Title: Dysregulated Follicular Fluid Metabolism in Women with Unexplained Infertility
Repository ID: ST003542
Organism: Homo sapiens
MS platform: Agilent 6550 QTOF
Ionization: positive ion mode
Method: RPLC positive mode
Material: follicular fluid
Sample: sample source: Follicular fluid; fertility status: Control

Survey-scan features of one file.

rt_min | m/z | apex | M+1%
10.39 | 131.085 | 3.1e3 | -
10.39 | 834.584 | 3.0e3 | -
10.39 | 243.209 | 2.9e3 | -
10.39 | 513.424 | 2.9e3 | -
10.39 | 117.069 | 2.8e3 | -
10.39 | 445.399 | 2.7e3 | -
10.39 | 463.408 | 2.6e3 | -
10.39 | 399.356 | 2.5e3 | -
10.45 | 606.505 | 1.0e4 | 48
10.45 | 327.250 | 7.8e3 | -
10.45 | 588.513 | 7.8e3 | 45
10.45 | 515.442 | 6.8e3 | -
10.45 | 115.054 | 6.5e3 | -
10.45 | 600.512 | 6.1e3 | -
10.45 | 860.601 | 4.8e3 | -
10.45 | 882.583 | 4.3e3 | -
10.45 | 453.401 | 4.0e3 | -
10.45 | 395.363 | 4.0e3 | -
10.45 | 469.357 | 3.6e3 | -
10.45 | 233.188 | 3.0e3 | -
10.45 | 145.100 | 2.6e3 | -
10.45 | 655.544 | 2.5e3 | -
10.45 | 454.416 | 2.3e3 | -
10.51 | 602.524 | 9.4e3 | -
10.51 | 582.504 | 7.8e3 | -
10.51 | 672.568 | 7.4e3 | -
10.51 | 580.432 | 7.2e3 | -
10.51 | 536.466 | 6.8e3 | -
10.51 | 550.474 | 6.8e3 | -
10.51 | 670.554 | 6.0e3 | -
10.51 | 237.220 | 5.6e3 | -
10.51 | 279.157 | 5.3e3 | -
10.51 | 484.466 | 4.7e3 | -
10.51 | 553.414 | 4.6e3 | -
10.51 | 219.209 | 4.1e3 | -
10.51 | 255.230 | 4.1e3 | -
10.51 | 588.436 | 4.1e3 | -
10.51 | 556.487 | 3.7e3 | -
10.51 | 532.353 | 2.8e3 | -
10.51 | 191.178 | 2.4e3 | -
10.55 | 553.477 | 1.0e4 | -
10.55 | 517.456 | 9.5e3 | -
10.55 | 143.001 | 9.0e3 | -
10.55 | 543.473 | 9.0e3 | -
10.55 | 535.465 | 8.5e3 | -
10.55 | 545.485 | 8.4e3 | 41
10.55 | 610.530 | 7.5e3 | -
10.55 | 118.086 | 7.1e3 | -
10.55 | 584.517 | 7.0e3 | -
10.55 | 695.504 | 6.9e3 | 49
10.55 | 158.153 | 6.6e3 | -
10.55 | 360.288 | 6.0e3 | -
10.55 | 606.447 | 5.8e3 | -
10.55 | 368.386 | 5.5e3 | -
10.55 | 445.363 | 5.4e3 | -
10.55 | 670.467 | 5.3e3 | -
10.55 | 415.208 | 4.7e3 | -
10.55 | 654.555 | 4.7e3 | -
10.55 | 492.470 | 4.7e3 | -
10.55 | 127.023 | 4.4e3 | -
10.55 | 428.391 | 3.9e3 | -
10.55 | 351.204 | 3.2e3 | -
10.55 | 738.538 | 2.8e3 | -
10.55 | 407.267 | 2.4e3 | -
10.61 | 409.380 | 9.8e3 | 35
10.61 | 355.281 | 9.7e3 | -
10.61 | 102.127 | 8.2e3 | -
10.61 | 800.401 | 7.9e3 | -
10.61 | 472.444 | 7.9e3 | -
10.61 | 844.607 | 7.3e3 | 61
10.61 | 274.272 | 7.2e3 | -
10.61 | 656.573 | 6.9e3 | -
10.61 | 432.235 | 6.5e3 | -
10.61 | 324.214 | 6.4e3 | -
10.61 | 526.476 | 4.9e3 | -
10.61 | 802.400 | 4.8e3 | -
10.61 | 489.460 | 4.7e3 | -
10.61 | 129.993 | 4.7e3 | -
10.61 | 585.427 | 4.2e3 | -
10.61 | 530.436 | 3.9e3 | -
10.61 | 410.432 | 3.9e3 | -
10.61 | 527.475 | 3.3e3 | -
10.61 | 519.476 | 3.1e3 | -
10.61 | 635.519 | 3.0e3 | -
10.61 | 286.214 | 2.9e3 | -
10.61 | 130.978 | 2.9e3 | -
10.61 | 238.098 | 2.7e3 | -
10.66 | 509.499 | 9.4e3 | 44
10.66 | 909.458 | 5.9e3 | -
10.66 | 551.419 | 5.3e3 | 56
10.66 | 567.412 | 5.0e3 | -
10.66 | 911.461 | 4.3e3 | -
10.66 | 264.266 | 4.2e3 | -
10.66 | 583.465 | 4.1e3 | -
10.66 | 424.447 | 3.9e3 | -
10.66 | 502.490 | 3.9e3 | -
10.66 | 791.449 | 3.5e3 | -
10.66 | 664.531 | 3.4e3 | -
10.66 | 659.502 | 2.9e3 | -
10.66 | 370.290 | 2.9e3 | -
10.66 | 396.416 | 2.8e3 | -
10.66 | 637.464 | 2.8e3 | -
10.66 | 372.245 | 2.6e3 | -
10.66 | 658.521 | 2.6e3 | -
10.71 | 721.572 | 9.9e3 | -
10.71 | 572.483 | 8.3e3 | 49
10.71 | 608.461 | 8.2e3 | 44
10.71 | 796.607 | 7.2e3 | -
10.71 | 512.497 | 6.7e3 | -
10.71 | 586.432 | 6.6e3 | -
10.71 | 658.591 | 6.2e3 | -
10.71 | 540.529 | 5.8e3 | -
10.71 | 549.406 | 5.6e3 | -
10.71 | 840.633 | 5.5e3 | 55
10.71 | 793.462 | 5.2e3 | -
10.71 | 722.036 | 5.0e3 | -
10.71 | 370.254 | 4.9e3 | -
10.71 | 792.456 | 3.4e3 | -
10.71 | 681.490 | 2.8e3 | -
10.71 | 885.661 | 2.7e3 | -
10.71 | 311.231 | 2.7e3 | -
10.71 | 667.480 | 2.2e3 | -
10.78 | 452.478 | 1.1e4 | -
10.78 | 124.999 | 9.6e3 | -
10.78 | 371.262 | 8.5e3 | 43
10.78 | 379.351 | 8.0e3 | 30
10.78 | 575.497 | 7.0e3 | -
10.78 | 773.545 | 5.1e3 | -
10.78 | 802.583 | 4.8e3 | 64
10.78 | 796.538 | 4.5e3 | -
10.78 | 822.556 | 3.1e3 | -
10.78 | 824.637 | 2.6e3 | -
10.78 | 791.555 | 2.4e3 | -
10.78 | 824.568 | 2.4e3 | -
10.82 | 753.580 | 8.8e3 | -
10.82 | 755.595 | 8.6e3 | -
10.82 | 779.534 | 7.1e3 | -
10.82 | 599.498 | 6.6e3 | 48
10.82 | 364.258 | 3.5e3 | -
10.82 | 601.512 | 3.2e3 | -
10.82 | 400.282 | 3.1e3 | -
10.82 | 826.586 | 2.7e3 | 63
10.82 | 585.517 | 1.9e3 | -
10.82 | 804.654 | 1.7e3 | -
10.87 | 480.509 | 9.4e3 | 43
10.87 | 610.619 | 8.6e3 | 38
10.87 | 805.609 | 6.7e3 | -
10.87 | 607.385 | 6.5e3 | 40
10.87 | 694.491 | 3.8e3 | -
10.87 | 442.350 | 3.2e3 | -
10.87 | 750.039 | 2.9e3 | -
10.87 | 854.564 | 2.3e3 | -
10.87 | 587.539 | 1.8e3 | -
10.93 | 828.544 | 7.3e3 | 54
10.93 | 398.759 | 4.6e3 | 60
10.93 | 410.759 | 2.8e3 | 41
10.93 | 789.538 | 2.2e3 | 77
10.93 | 778.038 | 2.0e3 | 42
10.93 | 319.192 | 8.0e2 | -
10.98 | 438.499 | 2.2e3 | -
10.98 | 407.381 | 1.4e3 | -
10.98 | 802.037 | 1.1e3 | 62
10.98 | 791.046 | 1.1e3 | -
10.98 | 390.769 | 1.0e3 | -
10.98 | 406.746 | 9.8e2 | -
11.10 | 508.540 | 3.6e3 | 38
11.10 | 281.224 | 8.7e2 | -
11.15 | 299.234 | 1.7e3 | -
11.24 | 791.568 | 3.1e3 | -
11.24 | 480.545 | 2.0e3 | -
11.29 | 536.571 | 2.9e3 | 49
11.29 | 796.064 | 8.7e2 | -
11.39 | 508.577 | 3.7e3 | 37
11.39 | 816.581 | 2.6e3 | 82
11.39 | 805.061 | 1.3e3 | -
11.39 | 476.477 | 7.7e2 | -
11.43 | 887.557 | 3.1e3 | 54
11.43 | 856.577 | 2.4e3 | -
11.43 | 425.781 | 8.7e2 | -
11.43 | 420.759 | 5.8e2 | -
11.50 | 504.509 | 4.6e3 | 36
11.50 | 412.775 | 2.9e3 | 62
11.50 | 506.356 | 1.9e3 | 35
11.54 | 818.600 | 9.5e3 | 53
11.54 | 781.610 | 4.1e3 | -
11.54 | 858.592 | 3.1e3 | 53
11.54 | 909.537 | 2.5e3 | -
11.54 | 824.552 | 2.4e3 | 56
11.54 | 381.312 | 2.1e3 | -
11.54 | 932.615 | 1.8e3 | -
11.54 | 158.972 | 1.2e3 | -
11.61 | 550.623 | 9.9e3 | 39
11.61 | 550.587 | 7.2e3 | 48
11.61 | 846.630 | 5.9e3 | 64
11.61 | 862.624 | 4.2e3 | -
11.61 | 860.607 | 3.3e3 | 66
11.61 | 844.618 | 2.3e3 | -
11.61 | 426.315 | 2.2e3 | -
11.67 | 864.640 | 9.4e3 | 54
11.67 | 532.540 | 7.6e3 | -
11.67 | 831.689 | 7.5e3 | 53
11.67 | 708.626 | 7.3e3 | 47
11.67 | 740.669 | 6.6e3 | 57
11.67 | 383.327 | 6.0e3 | -
11.67 | 866.655 | 5.7e3 | 61
11.67 | 643.539 | 5.3e3 | -
11.67 | 766.684 | 5.1e3 | -
11.67 | 712.641 | 4.8e3 | 49
11.67 | 872.645 | 4.6e3 | -
11.67 | 710.636 | 3.9e3 | -
11.67 | 544.335 | 3.0e3 | -
11.67 | 113.963 | 2.3e3 | -
11.67 | 124.999 | 2.3e3 | -
11.72 | 792.700 | 1.0e4 | 56
11.72 | 664.596 | 9.2e3 | 54
11.72 | 742.643 | 9.1e3 | 53
11.72 | 806.716 | 7.2e3 | -
11.72 | 842.711 | 7.2e3 | 57
11.72 | 893.841 | 7.0e3 | -
11.72 | 910.850 | 6.8e3 | 59
11.72 | 832.729 | 6.1e3 | -
11.72 | 728.650 | 6.0e3 | -
11.72 | 868.733 | 5.9e3 | 58
11.72 | 714.613 | 5.7e3 | 64
11.72 | 866.818 | 5.6e3 | -
11.72 | 783.721 | 4.9e3 | -
11.72 | 667.537 | 4.9e3 | -
11.72 | 495.436 | 4.8e3 | -
11.72 | 693.551 | 4.6e3 | -
11.72 | 780.701 | 4.4e3 | -
11.72 | 678.612 | 3.9e3 | -
11.72 | 493.401 | 3.4e3 | -
11.72 | 281.293 | 3.2e3 | -
11.72 | 255.209 | 3.1e3 | -
11.72 | 884.834 | 2.9e3 | -
11.72 | 898.661 | 2.3e3 | -
11.72 | 498.341 | 2.2e3 | -
11.72 | 523.354 | 2.0e3 | -
11.77 | 573.482 | 9.1e3 | -
11.77 | 523.467 | 8.6e3 | -
11.77 | 912.864 | 7.9e3 | 57
11.77 | 215.178 | 7.0e3 | -
11.77 | 547.467 | 7.0e3 | -
11.77 | 942.804 | 6.2e3 | -
11.77 | 894.741 | 5.5e3 | -
11.77 | 538.586 | 5.4e3 | -
11.77 | 201.163 | 5.1e3 | -
11.77 | 914.875 | 4.3e3 | -
11.77 | 128.061 | 4.3e3 | -
11.77 | 920.817 | 4.3e3 | -
11.77 | 524.574 | 4.2e3 | -
11.77 | 630.612 | 4.0e3 | -
11.77 | 632.628 | 3.7e3 | -
11.77 | 944.818 | 3.7e3 | -
11.77 | 919.810 | 3.6e3 | -
11.77 | 321.312 | 3.0e3 | -
11.77 | 305.245 | 2.6e3 | -
11.77 | 381.348 | 2.3e3 | -
11.77 | 340.350 | 2.1e3 | -
11.82 | 552.602 | 7.3e3 | 45
11.82 | 920.763 | 5.9e3 | 71
11.82 | 893.693 | 4.9e3 | -
11.82 | 537.481 | 3.7e3 | -
11.82 | 863.685 | 3.3e3 | -
11.82 | 173.131 | 2.5e3 | -
11.82 | 936.798 | 2.2e3 | -
11.87 | 537.437 | 9.7e3 | 28
11.87 | 841.708 | 7.3e3 | -
11.87 | 895.710 | 7.3e3 | -
11.87 | 566.617 | 4.6e3 | -
11.87 | 444.371 | 4.2e3 | -
11.87 | 938.810 | 3.1e3 | -
11.87 | 974.808 | 2.7e3 | -
11.87 | 567.450 | 2.0e3 | -
11.87 | 867.728 | 1.9e3 | -
11.94 | 929.751 | 4.9e3 | -
11.98 | 580.634 | 1.0e4 | 40
11.98 | 621.555 | 5.2e3 | -
11.98 | 976.822 | 4.3e3 | 71
11.98 | 145.100 | 4.1e3 | -
11.98 | 623.570 | 4.1e3 | -
11.98 | 299.271 | 3.2e3 | -
11.98 | 269.225 | 3.0e3 | -
11.98 | 205.194 | 2.3e3 | -
12.02 | 203.178 | 8.2e3 | -
12.02 | 259.240 | 7.5e3 | -
12.02 | 978.838 | 7.3e3 | 67
12.02 | 189.162 | 7.2e3 | -
12.02 | 285.256 | 5.2e3 | -
12.02 | 313.285 | 5.2e3 | -
12.02 | 109.101 | 4.9e3 | -
12.02 | 219.209 | 4.4e3 | -
12.02 | 943.842 | 3.2e3 | -
12.02 | 121.101 | 3.0e3 | -
12.02 | 271.240 | 2.7e3 | -
12.09 | 115.054 | 9.2e3 | -
12.09 | 135.116 | 8.8e3 | -
12.09 | 287.271 | 8.4e3 | -
12.09 | 233.225 | 6.7e3 | -
12.09 | 229.194 | 6.6e3 | -
12.09 | 944.851 | 6.3e3 | 62
12.09 | 133.100 | 5.6e3 | -
12.09 | 273.256 | 5.4e3 | -
12.09 | 397.379 | 4.6e3 | -
12.09 | 217.193 | 4.4e3 | -
12.09 | 383.363 | 3.6e3 | -
12.09 | 245.225 | 3.2e3 | -
12.09 | 163.147 | 2.8e3 | -
12.09 | 941.824 | 2.7e3 | -
12.09 | 187.147 | 2.6e3 | -
12.09 | 308.292 | 2.2e3 | -
12.13 | 980.854 | 1.0e4 | 62
12.13 | 982.869 | 9.2e3 | 55
12.13 | 650.712 | 8.9e3 | -
12.13 | 774.872 | 8.8e3 | -
12.13 | 687.544 | 8.4e3 | 52
12.13 | 622.680 | 6.7e3 | -
12.13 | 149.131 | 6.6e3 | -
12.13 | 984.884 | 6.1e3 | -
12.13 | 760.822 | 4.7e3 | -
12.13 | 946.864 | 4.3e3 | -
12.13 | 895.842 | 2.8e3 | -
12.13 | 900.678 | 2.7e3 | -
12.21 | 986.906 | 5.8e3 | 56
12.21 | 962.900 | 5.5e3 | -
12.21 | 988.918 | 5.1e3 | -
12.21 | 117.069 | 4.5e3 | -
12.21 | 247.241 | 4.0e3 | -
12.21 | 948.878 | 3.7e3 | -
12.26 | 510.556 | 9.0e3 | -
12.26 | 748.822 | 6.0e3 | -
12.26 | 706.774 | 5.9e3 | -
12.26 | 950.898 | 4.3e3 | -
12.26 | 159.116 | 4.2e3 | -
12.26 | 131.084 | 3.5e3 | -
12.26 | 978.931 | 2.8e3 | -
12.30 | 776.853 | 5.5e3 | -
12.30 | 893.616 | 4.6e3 | -
12.30 | 706.639 | 4.3e3 | -
12.30 | 288.285 | 2.9e3 | -
12.30 | 678.612 | 2.6e3 | -
12.36 | 743.641 | 5.2e3 | -
12.36 | 895.630 | 4.7e3 | -
12.36 | 495.565 | 2.8e3 | -
12.36 | 355.281 | 2.7e3 | -
12.36 | 299.138 | 2.6e3 | -
12.36 | 522.556 | 2.5e3 | -
12.41 | 508.541 | 6.9e3 | 39
12.41 | 480.510 | 3.9e3 | -
12.41 | 725.547 | 2.4e3 | -
12.48 | 735.642 | 2.7e3 | -
12.48 | 472.435 | 2.4e3 | -
12.54 | 482.950 | 1.0e4 | 65
12.54 | 909.751 | 2.3e3 | -
12.59 | 838.503 | 2.8e3 | -
